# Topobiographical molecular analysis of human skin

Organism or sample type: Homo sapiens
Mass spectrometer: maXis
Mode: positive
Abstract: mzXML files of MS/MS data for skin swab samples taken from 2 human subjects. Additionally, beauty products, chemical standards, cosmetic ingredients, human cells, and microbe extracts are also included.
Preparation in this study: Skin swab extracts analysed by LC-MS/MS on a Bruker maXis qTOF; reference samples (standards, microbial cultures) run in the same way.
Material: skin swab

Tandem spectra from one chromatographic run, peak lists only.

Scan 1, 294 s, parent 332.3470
149.0596:100 105.0343:22 294.2740:14 150.0639:13 297.2082:10 279.2278:9 291.1278:9 214.1023:8 297.2322:7 135.9598:7

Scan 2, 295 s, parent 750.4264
613.2867:100 313.1780:59 553.2688:49 195.1159:34 373.2019:33 117.0683:26 207.1182:21 153.0678:20 129.0680:20 314.1882:19

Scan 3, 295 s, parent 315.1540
149.0592:100 105.0328:26 150.0625:22 277.2120:18 127.0749:14 278.2193:12 296.2318:12 171.1031:11 256.1750:10 189.1082:9

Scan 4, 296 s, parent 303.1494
287.2045:100 301.1389:47 121.0640:44 175.1450:44 202.1108:44 198.0972:43 127.1153:40 295.0763:39 113.0600:37 115.0569:37

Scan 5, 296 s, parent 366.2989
348.2522:100 349.2561:37 243.0960:13 159.1199:12 158.0808:10 212.1278:10 102.0630:10 169.1011:9 347.1754:9 326.6739:9

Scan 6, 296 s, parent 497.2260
261.1104:100 282.1465:12 396.1764:11 495.2951:11 262.1043:11 221.0912:10 283.1646:10 375.2168:10 263.1564:9 293.2042:9

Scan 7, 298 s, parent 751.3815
437.1926:100 613.2868:89 614.2827:88 117.0696:68 438.1956:66 95.0507:56 253.1586:51 553.2580:48 313.1778:45 395.1877:42

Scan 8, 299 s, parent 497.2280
261.1084:100 259.0906:13 422.3634:11 446.2983:9 136.0803:9 159.1174:9 184.1251:9 322.1580:9 153.0713:8 207.0936:8

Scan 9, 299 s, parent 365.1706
348.2518:100 349.2555:18 210.1142:9 363.2163:9 163.0516:8 240.1463:8 130.0462:8 218.1594:8 150.0629:7 221.1120:7

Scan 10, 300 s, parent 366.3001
348.2533:100 349.2577:33 350.2507:10 212.1265:9 228.1295:8 287.3099:8 289.1801:8 229.1928:7 95.0836:7 237.0810:7

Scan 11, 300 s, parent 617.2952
337.1057:100 304.1209:36 338.1091:33 303.1229:25 307.9396:12 339.1130:11 434.2014:11 227.1306:11 309.1656:11 149.0925:11

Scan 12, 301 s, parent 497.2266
261.1081:100 262.1146:29 375.1936:21 257.0699:19 441.3444:19 127.0233:18 165.0916:18 413.1100:18 459.4759:18 235.1287:18

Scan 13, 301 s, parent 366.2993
348.2532:100 133.0977:36 333.2047:34 105.0690:32 212.1311:30 213.1227:27 232.0927:27 257.0413:26 147.1108:24 310.2538:24

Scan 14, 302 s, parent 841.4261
91.0538:100 129.0709:93 221.1293:81 279.1709:79 119.0847:74 318.2052:74 380.1900:74 761.3239:72 147.0795:63 193.1093:63

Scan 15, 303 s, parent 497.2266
261.1095:100 262.1138:21 461.2998:20 233.0796:15 362.1112:14 105.0311:14 123.0813:14 376.1958:14 121.1018:13 175.1056:13

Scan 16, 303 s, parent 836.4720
699.3226:100 759.3420:60 236.1574:54 639.2927:49 459.2339:46 343.1896:41 131.0863:38 192.0903:38 143.0859:34 339.1976:34

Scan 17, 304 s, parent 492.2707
149.0587:100 105.0333:55 117.0916:52 193.0851:47 341.1040:41 211.0959:24 150.0644:23 149.0239:21 265.1089:13 163.0714:12

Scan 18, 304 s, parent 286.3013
268.2631:100 269.2651:27 169.1185:16 238.2520:14 171.1093:11 250.2541:11 252.1999:9 233.0906:9 263.1436:9 149.0975:9

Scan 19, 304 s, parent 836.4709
221.1284:100 699.3240:87 759.3440:65 399.2137:60 700.3279:47 459.2346:44 639.2856:44 279.1724:43 135.0802:42 193.1017:38

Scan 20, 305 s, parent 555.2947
495.2183:100 131.0845:93 145.0995:82 105.0672:72 519.3320:64 175.1135:60 119.0864:58 503.3250:58 553.3271:58 91.0539:55

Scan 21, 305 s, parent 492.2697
163.0752:100 149.0235:28 105.0329:22 164.0754:21 149.0582:17 337.1015:16 237.0741:16 221.1144:13 475.1970:12 156.0947:11

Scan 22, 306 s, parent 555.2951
495.2179:100 131.0829:63 173.1302:57 496.2305:43 132.0876:41 117.0682:40 119.0839:40 211.1313:40 227.1324:40 309.1822:40

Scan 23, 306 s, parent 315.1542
149.0598:100 105.0330:48 150.0633:38 131.0851:20 295.2271:10 278.1763:7 240.1340:7 125.1013:7 307.0995:7 138.0987:7

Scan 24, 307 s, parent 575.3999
337.1058:100 365.1339:42 261.1089:39 338.1101:19 366.1380:17 387.2437:14 245.1386:14 573.2928:12 459.2801:11 204.0916:11

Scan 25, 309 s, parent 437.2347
435.2707:100 417.2803:78 319.2347:72 186.0050:63 233.0723:61 131.0891:57 107.0849:54 279.1156:52 243.2127:50 121.0373:48

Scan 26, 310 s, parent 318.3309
316.3201:100 282.2749:30 300.2870:21 149.0611:19 301.2920:12 277.0863:10 106.0360:10 256.2610:9 264.2704:9 164.0815:9

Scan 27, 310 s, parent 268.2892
245.0928:100 169.0501:97 236.0948:77 135.0813:64 178.0543:51 107.0828:50 163.0745:48 214.0789:47 125.0968:46 110.9733:44

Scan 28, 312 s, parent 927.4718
923.0132:100 437.1888:85 511.3360:74 924.0072:60 247.1488:44 517.1475:40 129.0731:37 627.2870:37 923.4186:36 169.1011:32

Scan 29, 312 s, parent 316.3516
149.0593:100 105.0337:52 279.2296:18 150.0612:18 106.0893:15 106.0379:13 243.2119:10 151.0583:8 153.0934:8 158.0933:8

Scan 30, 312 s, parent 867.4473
453.1646:100 365.2100:94 454.1527:70 155.0869:54 197.1385:52 121.0702:51 131.0888:49 687.3951:48 843.7986:48 454.1809:46

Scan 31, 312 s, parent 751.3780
437.1923:100 438.2008:43 439.1962:7 749.4373:7 554.2669:6 95.0882:6 553.2648:6 682.1920:6 145.1030:6 159.0723:6

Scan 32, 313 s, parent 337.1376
335.2202:100 317.2123:7 151.0926:6 208.1308:6 250.0070:5 269.1412:5 131.0687:5 221.1180:5 290.1718:5 251.1716:5

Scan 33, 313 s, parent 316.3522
149.0593:100 105.0337:37 281.2090:15 306.1165:9 137.1401:9 150.0618:9 192.1565:8 268.0495:8 285.1606:8 240.8093:8

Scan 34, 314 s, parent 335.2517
277.2156:100 150.0618:90 333.1988:82 297.1877:78 149.0588:73 221.1299:70 283.1530:63 291.1890:63 314.0551:63 299.2376:60

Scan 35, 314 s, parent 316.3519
163.0753:100 149.0593:74 105.0332:46 281.2110:35 150.0636:24 279.2325:23 164.0788:13 178.0978:10 282.2156:10 155.1027:10

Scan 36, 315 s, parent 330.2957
149.0587:100 105.0334:27 277.2131:24 193.1214:14 123.1177:12 139.1096:11 150.0643:10 211.1306:10 179.1438:10 279.2252:10

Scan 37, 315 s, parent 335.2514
149.0602:100 105.0381:93 150.0632:91 217.0655:74 200.1146:69 294.2471:67 147.0772:60 267.0609:60 316.2223:57 333.2025:57

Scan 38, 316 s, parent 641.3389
129.0688:100 199.1471:73 157.1013:69 128.0626:47 639.4072:47 119.0854:44 294.2063:42 105.0658:40 333.2258:40 259.1696:39

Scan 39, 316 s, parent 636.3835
259.1684:100 319.1896:57 559.2765:52 560.2751:29 199.1479:28 129.0683:24 321.1061:16 133.1025:16 322.1079:13 260.1710:13

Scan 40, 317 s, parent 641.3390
199.1496:100 335.2194:80 581.2574:64 331.1908:41 129.0679:37 131.0870:32 401.1991:31 105.0705:30 639.4091:30 305.2002:28

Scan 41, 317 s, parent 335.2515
333.2005:100 150.0624:93 105.0332:84 122.0864:55 195.0977:53 125.0970:49 196.0765:49 201.0581:49 333.3359:49 92.0108:45

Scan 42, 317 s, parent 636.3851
559.2739:100 259.1698:72 319.1899:61 260.1719:35 199.1491:32 129.0690:22 157.1018:22 499.2560:20 560.2752:20 144.0976:16

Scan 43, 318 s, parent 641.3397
117.0727:100 199.1515:82 639.3326:77 128.0622:75 129.0691:68 227.1218:64 245.1422:62 581.2485:61 133.0974:57 195.0976:57

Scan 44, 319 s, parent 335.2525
149.0591:100 333.2052:91 299.2066:87 333.1757:78 248.0147:58 258.1744:56 287.1417:56 151.0992:53 177.0422:53 235.1381:51

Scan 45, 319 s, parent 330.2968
149.0590:100 277.2166:23 105.0337:21 231.2123:11 295.2267:10 143.1087:9 135.1271:8 261.1133:8 133.0993:7 150.0618:7

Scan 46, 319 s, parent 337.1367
335.2190:100 335.1826:13 223.1331:9 293.2112:8 153.1265:7 217.0742:6 259.2490:6 167.1573:6 147.0844:5 296.9100:5

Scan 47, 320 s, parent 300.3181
282.2787:100 283.2818:24 264.2651:13 253.2672:8 284.2840:7 252.2681:6 257.2480:6 281.2105:5 227.1128:4 109.0838:4

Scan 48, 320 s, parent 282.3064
105.0331:100 252.2676:75 253.2733:55 211.0785:51 264.2638:49 280.2255:49 111.1137:47 163.1457:47 193.0755:47 263.2372:47

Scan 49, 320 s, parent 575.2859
337.1043:100 261.1104:68 338.1079:23 262.1104:21 365.1348:18 233.0791:18 335.2150:17 277.1758:16 366.1427:13 314.1326:12

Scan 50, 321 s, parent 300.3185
282.2785:100 283.2812:25 264.2687:25 252.2665:17 253.2723:8 265.2750:7 177.0917:7 211.2155:7 229.0832:5 121.1024:5

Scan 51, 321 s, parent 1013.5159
473.2340:100 653.3034:100 119.0863:96 1009.4709:95 593.2723:88 117.0717:86 534.2485:86 773.3435:79 273.1550:68 182.1080:67

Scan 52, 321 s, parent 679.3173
365.1363:100 337.1048:70 366.1370:33 365.1939:14 366.1911:10 338.1078:9 339.1190:7 359.2165:6 515.2615:6 677.4039:6

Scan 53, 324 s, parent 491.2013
334.0962:100 475.1065:17 149.0600:14 105.0327:14 335.0969:7 371.0790:7 249.0429:7 476.1092:5 372.0800:4 160.9912:4

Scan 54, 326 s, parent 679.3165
365.1356:100 337.1050:51 366.1375:33 338.1062:12 367.1397:6 365.2317:6 495.1913:4 513.3091:4 218.8412:4 197.0910:4

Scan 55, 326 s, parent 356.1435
149.0599:100 105.0333:18 95.0837:14 347.6763:9 236.0871:8 131.0504:8 97.0657:7 313.1816:7 218.1241:7 353.2367:7

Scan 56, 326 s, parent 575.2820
337.1039:100 261.1080:46 338.1093:22 365.1385:11 262.1085:7 339.1079:6 557.4005:6 340.1500:5 105.0351:5 123.0835:5

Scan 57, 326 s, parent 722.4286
645.3095:100 646.3135:40 345.2051:37 585.2881:37 285.1840:29 405.2291:29 131.0868:23 169.1010:18 226.1697:16 105.0707:13

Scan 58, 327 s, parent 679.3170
365.1349:100 337.1053:49 366.1387:21 338.1066:11 367.1426:6 361.2370:5 163.1100:5 363.2485:5 261.1101:5 336.7627:4

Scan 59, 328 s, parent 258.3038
163.0747:100 256.2696:53 105.0290:51 185.1571:49 225.1852:42 240.2667:39 164.0778:35 143.1086:31 207.1307:31 241.2691:31

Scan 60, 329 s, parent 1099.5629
739.3254:100 799.3453:90 979.4291:88 1095.4863:76 919.4045:75 679.2968:70 859.3904:64 141.0679:61 219.1137:55 117.0676:52

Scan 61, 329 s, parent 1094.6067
219.1172:100 273.1656:100 619.2795:100 131.0859:98 739.3256:96 183.1165:87 537.2840:87 1017.4485:85 247.1463:83 129.0697:81

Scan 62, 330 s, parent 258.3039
163.0755:100 240.2672:27 240.2309:26 105.0371:19 95.0856:17 215.1157:17 241.2150:17 106.0380:16 148.1254:16 226.7681:16

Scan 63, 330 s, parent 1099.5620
1096.5038:100 799.3519:93 859.3664:83 919.3937:78 979.4305:76 417.2372:75 183.1217:70 920.4019:69 679.3089:67 739.3258:60

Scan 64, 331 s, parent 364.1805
348.2509:100 305.1130:77 105.0358:58 180.9953:54 255.1004:52 163.0785:50 158.1057:46 295.0660:46 102.0529:44 276.1107:44

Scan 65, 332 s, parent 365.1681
348.2548:100 323.1233:50 341.1248:50 167.0736:37 136.9259:35 308.6972:35 324.1273:35 91.0576:34 253.9901:34 206.1161:32

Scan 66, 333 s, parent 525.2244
409.1535:100 164.0738:82 155.1124:80 489.3716:80 151.8731:76 505.3513:71 523.3318:71 128.0495:62 334.1189:62 147.1132:60

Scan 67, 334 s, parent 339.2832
337.1047:100 337.2310:12 225.2318:6 182.0964:5 260.1076:4 256.1687:4 133.1001:4 239.0599:4 221.1948:4 259.1464:4

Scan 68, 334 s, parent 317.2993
149.0585:100 105.0328:39 263.2349:19 150.0655:19 253.2512:15 281.2464:14 167.1410:13 193.1583:13 123.1160:10 155.1449:10

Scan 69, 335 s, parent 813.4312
129.0726:100 107.0869:57 251.1771:46 809.3970:46 252.1870:42 91.0540:40 195.1179:38 811.4728:37 337.2091:36 132.0844:35

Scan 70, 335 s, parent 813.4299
183.1173:100 223.1482:84 105.0674:78 145.0983:78 513.2424:75 811.3561:71 137.0958:70 157.0992:68 372.2245:67 141.0737:65

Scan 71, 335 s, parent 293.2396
223.1311:100 275.2004:59 149.0968:44 205.1225:44 277.2132:42 105.0671:36 187.1103:32 191.1362:32 95.0475:26 135.1231:25

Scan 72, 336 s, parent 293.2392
151.1121:100 275.2007:35 177.1306:17 291.1943:17 223.1324:16 187.1129:15 175.1177:14 239.1797:13 163.1125:13 161.0929:12

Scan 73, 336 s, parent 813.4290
181.0996:100 143.0852:84 117.0684:65 169.1020:65 185.1246:65 107.0870:63 163.0762:63 252.1880:63 141.0727:60 130.0721:59

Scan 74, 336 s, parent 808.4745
731.3502:100 732.3480:36 251.1810:32 491.2633:22 671.3314:21 431.2392:20 131.0839:19 312.2017:18 166.0775:17 197.1341:16

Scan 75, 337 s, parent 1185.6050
1065.4510:100 1006.4275:94 945.4150:77 1005.4205:69 885.3911:65 946.4092:54 1066.4528:53 1125.4581:53 383.2440:46 1181.5504:45

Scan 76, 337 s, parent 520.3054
163.0750:100 105.0318:41 117.0911:36 221.1178:27 149.0211:15 369.1333:13 282.1632:13 503.2279:12 266.1041:12 265.1032:11

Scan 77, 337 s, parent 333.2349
149.0590:100 105.0331:25 150.0634:19 293.1768:7 225.1094:4 278.2159:4 151.0997:4 134.0975:4 229.0855:4 257.2485:4

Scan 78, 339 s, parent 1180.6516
945.4014:100 1125.4612:87 825.3525:86 1005.4464:68 271.1491:61 765.3401:61 217.1004:58 119.0873:53 157.0948:53 260.1534:53

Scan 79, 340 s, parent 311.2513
293.2101:100 294.2111:22 166.1305:12 277.2186:10 275.1964:10 309.1310:10 211.1297:8 280.0664:7 107.0478:7 271.9439:7

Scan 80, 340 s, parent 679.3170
365.1355:100 337.1057:75 366.1379:20 338.1046:14 615.5208:7 204.1257:6 409.6943:6 677.3622:6 121.0646:5 161.1353:5

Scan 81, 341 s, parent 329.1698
149.0602:100 163.0741:38 105.0332:29 293.2061:16 119.0478:11 275.1973:8 310.3136:8 195.1309:7 165.0611:7 165.1301:7

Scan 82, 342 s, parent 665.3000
351.1202:100 337.1054:69 352.1254:36 338.1055:25 353.1219:10 663.3793:9 339.1053:8 254.9894:7 510.2415:7 663.4268:7

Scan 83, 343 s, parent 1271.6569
1151.4835:100 1212.5079:60 1211.5090:53 1268.6139:40 1091.4655:39 529.2927:37 1092.4678:37 971.4147:37 590.3156:35 1267.5645:35

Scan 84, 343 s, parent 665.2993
351.1201:100 337.1040:66 352.1246:41 663.3517:26 355.1860:15 338.1070:13 662.4164:12 132.0013:12 279.1553:11 339.1150:11

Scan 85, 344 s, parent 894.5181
817.3859:100 277.1946:45 457.2547:44 757.3586:39 209.1301:38 818.3828:38 157.1011:37 179.0866:36 236.1520:30 195.1158:29

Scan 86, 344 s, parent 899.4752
105.0702:100 277.1965:82 145.1039:64 897.3824:62 539.2599:53 131.0852:52 160.1222:52 235.1517:52 599.2734:52 195.1150:51

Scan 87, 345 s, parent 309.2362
193.1221:100 194.1256:18 291.1932:10 123.0449:10 293.2111:9 151.1102:8 119.0841:6 129.0030:5 247.2038:5 293.0284:5

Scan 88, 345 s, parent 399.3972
296.2947:100 297.2972:23 397.2290:3 296.0950:3 298.3067:3 297.0126:2 155.1075:2 163.0739:2 199.0705:2 109.0214:2

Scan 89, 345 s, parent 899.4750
128.0592:100 599.2731:100 131.0823:96 337.2143:89 195.1179:80 129.0696:75 181.0965:69 720.3217:67 105.0690:64 338.2187:64

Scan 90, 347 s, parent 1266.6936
181.0992:100 1091.4662:74 1151.4871:54 1031.4319:52 529.3046:49 95.0475:45 529.2924:44 971.4277:40 219.1128:37 247.1542:37

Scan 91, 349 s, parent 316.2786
149.0604:100 105.0337:47 150.0642:13 137.1331:9 106.0467:6 257.1912:6 314.2100:5 241.0809:5 193.0423:5 98.1048:5

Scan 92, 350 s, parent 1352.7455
1297.5497:100 1237.5184:56 1298.5557:55 1238.5219:54 997.4452:45 735.3786:40 213.1228:39 273.1617:39 1177.4956:39 181.1053:38

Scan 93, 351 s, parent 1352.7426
1237.5330:100 1297.5421:59 1298.5543:46 1177.4985:40 1117.4680:39 251.1443:32 796.3906:30 313.1935:26 998.4245:26 615.3311:25

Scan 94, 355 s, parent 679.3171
337.1048:100 365.1371:58 338.1078:23 366.1376:17 677.3298:7 367.1391:6 337.1607:6 677.2466:5 372.1995:4 677.2806:4

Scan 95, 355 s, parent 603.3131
261.1092:100 365.1336:81 262.1121:13 366.1388:10 259.0978:7 105.0372:6 342.6704:6 143.0515:5 427.1251:5 180.0816:5

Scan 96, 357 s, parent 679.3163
337.1051:100 365.1355:84 338.1062:31 366.1361:23 339.1142:11 579.3555:6 243.1444:4 287.1902:4 165.1197:4 136.9468:4

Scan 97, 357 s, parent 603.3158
365.1361:100 261.1104:68 295.2246:25 291.1880:15 262.1139:14 366.1361:13 239.1828:10 342.1736:10 105.0371:10 139.1076:10

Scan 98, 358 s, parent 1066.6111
329.2235:100 989.4503:83 355.1526:57 169.0975:53 711.3107:49 143.0838:46 145.1015:45 183.1191:45 193.0988:41 117.0704:40

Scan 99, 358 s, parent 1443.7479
1383.5743:100 1384.5819:80 1324.5514:67 1323.5640:54 1440.6433:53 247.1446:32 1264.5629:32 1263.5349:30 1385.5773:30 719.3754:28

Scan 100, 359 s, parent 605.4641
337.1048:100 365.1370:79 261.1079:56 603.3837:22 366.1381:19 543.2627:12 541.3457:11 508.2400:11 586.4275:10 598.4343:10

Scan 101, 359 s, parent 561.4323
233.1908:100 552.8630:96 553.3697:96 559.2301:56 165.0933:54 555.8395:53 291.1903:50 555.3384:50 239.1304:45 261.1114:41

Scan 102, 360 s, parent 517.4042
508.8414:100 511.3174:40 455.2566:30 121.0659:26 105.0330:25 452.7836:23 509.3416:23 512.3199:23 511.8139:21 497.7829:19

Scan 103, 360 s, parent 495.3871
486.8287:100 489.3065:78 233.1893:63 487.3242:61 121.0633:44 489.8094:44 133.0856:38 119.0862:34 430.7653:34 487.8265:32

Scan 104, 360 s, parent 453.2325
133.0842:100 199.1227:56 232.1272:51 165.0876:49 221.1385:42 121.0660:41 277.2140:41 141.1139:38 407.2059:38 277.1689:37

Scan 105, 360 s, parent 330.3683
149.0597:100 312.3258:67 294.3186:18 105.0342:16 313.3350:14 328.3146:9 283.2965:8 150.0677:8 268.3054:8 282.3135:7

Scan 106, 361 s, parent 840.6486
233.1892:100 823.5443:61 824.5508:39 149.0962:35 419.2269:31 134.0676:29 121.0756:25 230.1100:22 499.9593:22 538.7677:22

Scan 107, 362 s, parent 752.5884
233.1865:100 736.4969:99 277.2188:95 735.4854:91 544.2603:59 424.2167:51 175.0925:47 221.1306:47 177.1159:46 364.1990:43

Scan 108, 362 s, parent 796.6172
233.1883:100 779.5070:65 377.2108:55 117.0684:52 277.2209:49 119.0812:41 241.0933:41 366.1282:39 499.2305:39 448.6933:38

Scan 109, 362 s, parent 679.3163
365.1358:100 337.1035:79 366.1387:35 338.1076:15 163.0764:8 367.1410:7 677.3295:7 339.1084:6 319.1921:6 335.2189:5

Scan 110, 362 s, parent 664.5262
647.4341:100 365.1333:70 366.1426:41 648.4423:39 175.1109:34 163.0745:34 121.0646:27 147.0820:26 362.1264:26 233.1900:25

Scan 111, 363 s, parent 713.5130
367.1416:100 366.1382:93 365.1373:68 368.1450:41 710.4966:19 163.0737:12 369.2594:11 679.4529:11 369.1433:10 311.1863:10

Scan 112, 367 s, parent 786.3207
444.0956:100 462.1039:69 445.0986:39 105.0332:36 160.9943:20 163.0730:17 463.1091:13 322.0583:12 137.1005:10 265.2280:9

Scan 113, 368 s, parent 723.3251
381.1097:100 382.1119:16 383.1107:12 384.1132:2 163.0803:2 381.2609:1 388.1559:1 522.3539:1 553.2727:1 423.1034:1

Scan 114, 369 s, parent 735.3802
287.1886:100 331.2145:64 225.1518:54 243.1605:52 313.2050:42 393.1613:35 269.1815:33 259.1569:25 223.1349:23 394.3163:18

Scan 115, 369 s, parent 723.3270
381.1093:100 365.1337:33 383.1106:21 382.1141:18 366.1402:15 209.1215:10 292.2844:7 399.2495:7 275.2673:6 527.2549:6

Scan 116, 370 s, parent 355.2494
107.0710:100 275.2572:17 187.0285:14 108.0759:9 113.1311:7 277.2264:6 353.1638:6 113.0588:5 243.1661:5 135.0802:4

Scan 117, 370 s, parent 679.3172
365.1362:100 337.1052:36 366.1392:21 338.1074:10 367.1430:6 309.1850:4 237.1148:3 134.9000:3 601.3238:3 164.0790:3

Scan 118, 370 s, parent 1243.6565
1063.4681:100 1124.5054:90 1123.4893:88 1183.5226:81 1003.4449:75 1239.5675:69 1240.5652:68 1184.5190:63 381.2589:58 944.4259:53
